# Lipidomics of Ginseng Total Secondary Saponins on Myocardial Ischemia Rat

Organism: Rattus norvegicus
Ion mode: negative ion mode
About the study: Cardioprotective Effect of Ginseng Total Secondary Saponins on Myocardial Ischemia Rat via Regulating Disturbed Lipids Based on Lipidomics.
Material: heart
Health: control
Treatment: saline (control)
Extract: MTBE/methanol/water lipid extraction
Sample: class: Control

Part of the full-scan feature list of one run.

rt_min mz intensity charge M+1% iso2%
12.83 856.607 1.2e5 1 53 16
12.83 804.554 4.4e4 1 42 -
12.83 775.548 3.3e4 1 31 -
12.85 788.543 1.3e5 1 42 -
12.85 868.606 5.9e4 1 54 20
12.85 764.580 2.0e4 - - -
12.85 789.612 1.9e4 1 60 -
12.87 742.537 2.6e6 1 39 8
12.87 818.590 3.9e4 1 46 -
12.88 810.525 1.1e5 1 46 11
12.88 826.499 1.2e4 1 45 -
12.90 792.553 8.2e5 1 46 10
12.90 790.596 3.2e4 1 38 15
12.90 752.559 1.3e4 1 51 -
12.92 882.621 1.8e5 1 53 14
12.92 768.554 1.5e5 1 48 13
12.92 844.606 1.5e5 1 43 9
12.92 860.541 4.1e4 1 52 -
12.92 815.627 3.8e4 1 45 -
12.93 780.553 1.8e5 1 50 13
12.93 802.559 3.2e4 1 34 -
12.93 836.543 1.4e4 1 59 -
12.95 818.569 7.7e4 1 49 11
12.95 778.574 2.1e4 1 52 -
12.95 848.541 1.7e4 1 55 -
12.97 806.590 3.7e5 1 44 11
12.97 962.678 1.7e5 1 59 16
12.97 874.578 3.2e4 1 51 -
12.97 916.673 1.9e4 1 54 -
12.98 756.555 3.4e4 1 37 -
13.00 794.570 3.3e5 1 47 13
13.00 900.594 1.5e5 1 50 14
13.00 862.557 2.8e4 1 55 -
13.00 877.214 1.8e4 1 61 48
13.02 832.605 2.2e6 1 46 11
13.02 803.627 9.7e5 1 43 10
13.02 416.303 7.0e4 2 61 -
13.02 401.814 3.5e4 2 41 -
13.02 416.308 1.8e4 2 45 -
13.02 916.568 1.7e4 - - -
13.02 772.586 1.6e4 - - -
13.03 858.622 1.7e5 1 48 13
13.03 871.615 9.3e4 1 47 14
13.03 988.694 2.8e4 1 57 -
13.03 822.578 1.5e4 1 62 38
13.03 849.596 1.2e4 1 47 -
13.05 855.658 1.9e5 1 55 15
13.05 923.647 2.0e4 1 63 -
13.05 926.610 1.5e4 1 55 -
13.07 829.642 4.1e5 1 48 12
13.07 897.630 3.9e4 1 48 15
13.07 414.821 1.5e4 - - -
13.08 610.541 2.4e5 1 41 8
13.08 718.538 3.9e4 1 42 -
13.08 707.526 2.3e4 - - -
13.08 564.536 2.1e4 1 38 -
13.08 600.512 1.3e4 - - -
13.10 820.585 2.1e4 1 43 -
13.12 744.553 6.0e5 1 43 9
13.12 636.556 1.5e5 1 43 8
13.12 812.541 6.3e4 1 47 11
13.12 880.528 1.2e4 - - -
13.13 976.693 3.0e4 1 46 -
13.13 653.546 1.4e4 1 36 -
13.13 626.527 1.2e4 - - -
13.15 770.569 6.0e4 1 46 13
13.15 846.620 4.9e4 1 41 11
13.17 592.363 1.4e4 2 68 -
13.18 817.642 2.0e5 1 51 14
13.18 792.611 1.6e4 1 44 -
13.18 1002.708 1.5e4 1 61 -
13.20 885.629 2.9e4 1 54 -
13.20 612.556 1.5e4 - - -
13.20 688.587 1.4e4 1 53 -
13.20 780.589 1.3e4 1 58 -
13.22 1185.686 2.4e4 1 71 28
13.23 843.657 1.9e5 1 49 14
13.23 911.645 3.4e4 1 54 15
13.23 657.510 1.5e4 1 31 -
13.25 1185.733 3.0e5 1 68 25
13.25 624.556 7.7e4 1 35 9
13.25 863.483 2.4e4 1 49 -
13.25 796.585 1.3e4 - - -
13.27 733.541 2.7e5 1 45 11
13.27 689.535 1.6e5 1 42 9
13.27 732.545 6.6e4 - - -
13.28 650.572 1.4e5 1 39 8
13.28 679.506 1.5e4 1 45 -
13.30 990.708 1.8e5 1 56 18
13.30 1016.725 4.3e4 1 58 24
13.30 834.622 3.7e4 1 45 -
13.30 1058.696 2.6e4 1 63 -
13.30 676.587 1.6e4 1 53 -
13.30 680.582 1.2e4 - - -
13.32 683.526 6.9e4 1 45 -
13.32 860.637 3.7e4 1 52 15
13.32 665.535 2.5e4 1 45 -
13.32 682.530 1.9e4 - - -
13.32 944.703 1.5e4 1 53 -
13.35 709.542 5.1e4 1 41 15
13.35 708.545 1.3e4 1 25 -
13.37 831.657 1.1e6 1 46 11
13.37 857.673 7.4e5 1 52 13
13.37 899.645 1.9e5 1 53 13
13.37 925.661 8.5e4 1 57 16
13.37 415.829 4.6e4 2 47 -
13.37 428.837 3.0e4 2 49 -
13.37 967.634 2.4e4 1 64 -
13.37 915.619 2.2e4 1 43 -
13.37 848.648 1.5e4 1 40 -
13.37 821.629 1.3e4 1 69 35
13.40 951.233 2.1e4 1 84 65
13.40 993.649 1.5e4 1 50 -
13.42 638.571 2.7e5 1 41 9
13.42 592.567 2.7e4 1 38 -
13.42 677.583 2.4e4 1 36 -
13.42 628.543 2.1e4 1 35 28
13.42 848.615 1.6e4 1 59 -
13.42 941.635 1.3e4 1 45 -
13.42 822.600 1.3e4 1 52 -
13.43 655.562 2.1e4 1 42 -
13.43 772.585 1.9e4 1 43 -
13.43 844.605 1.5e4 1 55 -
13.43 706.559 1.4e4 1 45 -
13.45 690.603 1.4e5 1 42 9
13.45 680.574 1.3e4 - - -
13.47 664.587 2.4e5 1 40 10
13.47 1004.724 6.8e4 1 56 18
13.47 681.577 2.7e4 1 37 -
13.47 703.598 2.5e4 1 46 12
13.47 654.558 2.0e4 - - -
13.47 618.582 1.6e4 1 40 -
13.47 732.575 1.5e4 1 41 -
13.47 707.593 1.2e4 1 40 -
13.50 853.575 2.7e4 1 40 8
13.56 845.673 7.2e5 1 47 12
13.56 913.661 1.2e5 1 52 13
13.56 871.690 3.2e4 1 60 13
13.56 422.837 3.0e4 2 49 -
13.56 981.649 2.9e4 1 56 19
13.56 929.636 1.4e4 1 63 -
13.59 652.587 7.5e4 1 41 10
13.63 678.603 2.6e5 1 40 9
13.63 746.591 1.5e4 1 29 -
13.63 632.598 1.5e4 1 40 -
13.65 1018.741 1.2e5 1 57 20
13.65 711.557 3.2e4 1 37 10
13.65 1086.729 2.6e4 1 51 13
13.65 717.614 1.9e4 1 35 -
13.65 695.593 1.7e4 1 33 -
13.65 708.614 1.2e4 - - -
13.67 826.557 5.0e4 1 47 25
13.67 740.492 4.1e4 - - -
13.72 885.706 2.3e4 1 57 -
13.74 859.689 1.3e6 1 49 12
13.74 927.677 2.2e5 1 50 15
13.74 995.666 4.9e4 1 51 18
13.74 429.845 3.8e4 2 63 -
13.74 943.651 2.5e4 1 49 13
13.74 849.661 1.8e4 1 53 27
13.74 876.680 1.4e4 1 55 -
13.76 723.502 7.0e4 1 39 9
13.76 850.632 1.5e4 1 45 12
13.76 1063.653 1.3e4 1 49 -
13.77 666.603 3.1e5 1 44 8
13.77 731.630 2.6e4 1 42 15
13.77 705.614 2.5e4 1 44 -
13.77 734.591 2.4e4 1 46 12
13.77 620.599 1.4e4 1 51 -
13.79 692.619 4.1e5 1 43 9
13.79 683.594 2.2e4 1 33 11
13.79 656.575 1.3e4 1 44 31
13.81 682.591 2.1e4 - - -
13.81 646.614 1.5e4 1 46 -
13.81 800.617 1.3e4 1 45 -
13.83 760.607 2.2e4 - - -
13.83 1025.254 2.2e4 1 83 64
13.83 709.609 1.9e4 1 52 12
13.85 713.473 8.9e4 1 34 -
13.85 741.496 1.6e4 - - -
13.86 1052.770 1.4e4 1 88 -
13.94 873.707 8.1e4 1 57 18
13.94 715.470 2.5e4 1 35 -
13.94 941.695 2.0e4 1 61 16
13.97 680.619 2.3e5 1 42 10
13.97 748.607 2.4e4 1 49 -
13.97 706.635 2.3e4 1 51 -
13.97 697.610 1.6e4 1 39 -
13.97 670.591 1.5e4 1 46 30
13.97 719.631 1.5e4 1 46 -
13.97 634.615 1.2e4 1 35 -
14.06 1028.771 2.4e4 1 61 22
14.17 694.635 3.1e5 1 45 11
14.17 887.723 2.5e4 1 56 18
14.17 684.606 2.3e4 1 45 28
14.17 762.623 2.3e4 1 42 9
14.17 711.625 1.5e4 1 42 -
14.19 648.630 1.5e4 1 46 -
14.19 828.649 1.4e4 1 45 -
14.30 1099.275 1.4e4 1 87 76
14.37 708.651 2.2e4 1 52 11
15.27 741.495 1.8e4 - - -
15.28 713.473 7.4e4 - - -
15.28 715.470 2.3e4 1 44 11
15.38 826.557 6.4e4 1 47 27
15.38 740.492 4.4e4 - - -
15.38 853.576 3.2e4 1 36 -
15.38 714.476 2.9e4 - - -
